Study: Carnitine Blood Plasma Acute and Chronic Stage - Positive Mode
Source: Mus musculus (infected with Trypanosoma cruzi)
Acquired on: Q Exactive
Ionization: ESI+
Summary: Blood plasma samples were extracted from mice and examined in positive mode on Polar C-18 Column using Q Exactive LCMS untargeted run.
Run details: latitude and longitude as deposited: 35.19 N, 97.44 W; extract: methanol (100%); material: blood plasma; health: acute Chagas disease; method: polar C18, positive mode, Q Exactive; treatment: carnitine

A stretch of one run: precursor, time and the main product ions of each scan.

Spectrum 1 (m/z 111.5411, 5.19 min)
57.9355;3 78.9995;5
88.0047;100 89.0023;84
97.0099;47 98.0076;49
100.0111;18 106.0149;4

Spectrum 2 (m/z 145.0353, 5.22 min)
60.9872;4 62.9298;7
78.9976;6 97.0080;14
99.0444;9 103.9558;3
104.0090;4 121.9664;20
122.0194;100 140.0301;4
145.0353;16

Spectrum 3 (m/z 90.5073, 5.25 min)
56.9654;6 70.0657;5
72.0814;100 73.0846;4

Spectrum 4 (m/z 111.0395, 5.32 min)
78.9993;4 88.0047;100
97.0099;50 100.0109;3

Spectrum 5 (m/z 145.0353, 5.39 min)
62.9297;9 78.9976;6
97.0080;13 99.0445;7
103.9558;3 104.0089;5
121.9663;22 122.0194;100
140.0299;5 145.0353;17

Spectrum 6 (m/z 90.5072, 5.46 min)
68.0846;5 72.0448;6
72.0814;100 72.1028;4

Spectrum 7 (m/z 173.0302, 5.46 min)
80.9931;5 97.0080;4
99.0037;28 104.0089;5
107.9508;5 122.0194;100
125.9610;3 130.9663;6
131.9683;5 132.0036;36
145.0353;11 148.9769;5
149.9798;7 150.0142;90
173.0300;16

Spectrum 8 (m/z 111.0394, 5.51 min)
78.9995;4 88.0047;100
97.0099;58 100.0111;5
106.0154;4

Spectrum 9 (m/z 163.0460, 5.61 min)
80.9308;4 80.9456;15
84.9602;4 98.9561;6
116.9665;26 121.9574;6
122.0193;9 138.0342;10
139.9822;51 140.0299;100
163.0461;57

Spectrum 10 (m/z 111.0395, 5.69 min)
88.0047;100 97.0100;56
100.0113;7 106.0151;4

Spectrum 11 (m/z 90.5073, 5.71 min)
64.0958;5 72.0814;100

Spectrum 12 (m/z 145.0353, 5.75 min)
62.9298;13 71.0499;3
78.9975;7 97.0080;12
99.0445;9 103.9560;5
104.0087;4 121.9663;29
122.0194;100 140.0300;4
145.0353;19

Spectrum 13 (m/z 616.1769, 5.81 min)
70.1004;4 468.1038;4
482.1187;4 483.1260;14
497.1418;32 498.1503;55
557.1628;85 616.1757;100

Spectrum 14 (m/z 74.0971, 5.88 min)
56.0502;29 57.0342;13
57.0706;2 69.9725;2
74.0970;100

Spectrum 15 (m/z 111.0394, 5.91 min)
78.9993;3 88.0047;100
97.0099;53 100.0114;8
106.0153;4

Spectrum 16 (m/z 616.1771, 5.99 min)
466.9384;3 475.8001;3
483.1242;15 497.1419;38
498.1508;57 557.1635;82
616.1770;100

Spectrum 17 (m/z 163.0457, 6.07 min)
79.0550;3 80.9309;6
80.9456;17 84.9603;5
98.9563;5 105.0340;5
116.9665;24 121.1018;3
121.9570;12 122.0192;7
138.0343;7 139.9822;44
140.0299;100 163.0464;62

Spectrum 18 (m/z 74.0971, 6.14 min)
56.0502;25 57.0342;10
57.0455;1 57.0706;2
69.6649;4 74.0970;100

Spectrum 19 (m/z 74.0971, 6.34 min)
56.0502;26 57.0343;12
57.0706;2 74.0970;100

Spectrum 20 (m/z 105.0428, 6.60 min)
59.0691;25 60.0815;46
60.9585;21 61.0847;41
95.0495;40 103.0543;26
105.0451;100

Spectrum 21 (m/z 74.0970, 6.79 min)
56.0502;19 57.0342;8
57.0706;1 74.0970;100

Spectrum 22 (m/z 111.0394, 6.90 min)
78.9994;3 88.0047;100
97.0100;49 100.0110;7
106.0153;3

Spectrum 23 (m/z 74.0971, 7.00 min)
56.0502;18 57.0342;7
57.0706;2 74.0970;100

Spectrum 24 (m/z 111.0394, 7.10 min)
78.9993;6 88.0047;100
97.0099;54 100.0112;5
106.0152;3

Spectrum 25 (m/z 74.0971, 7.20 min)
56.0503;18 57.0342;8
57.0706;2 74.0970;100

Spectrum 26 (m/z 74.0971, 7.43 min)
56.0502;17 57.0342;7
57.0454;1 57.0707;2
74.0970;100

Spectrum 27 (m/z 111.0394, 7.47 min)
88.0047;100 97.0099;55
100.0112;7

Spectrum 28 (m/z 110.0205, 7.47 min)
69.0455;5 72.9375;5
77.9993;15 87.0045;100
96.0097;13 98.0139;9
110.0203;15

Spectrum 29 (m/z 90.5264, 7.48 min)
65.0392;11 72.0814;100
72.9871;6

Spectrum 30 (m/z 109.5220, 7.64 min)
67.0549;3 69.0453;8
71.9408;3 72.9377;4
74.9982;7 77.9993;10
82.0657;3 86.0069;5
87.0045;100 90.9483;3
96.0097;14 98.0139;22
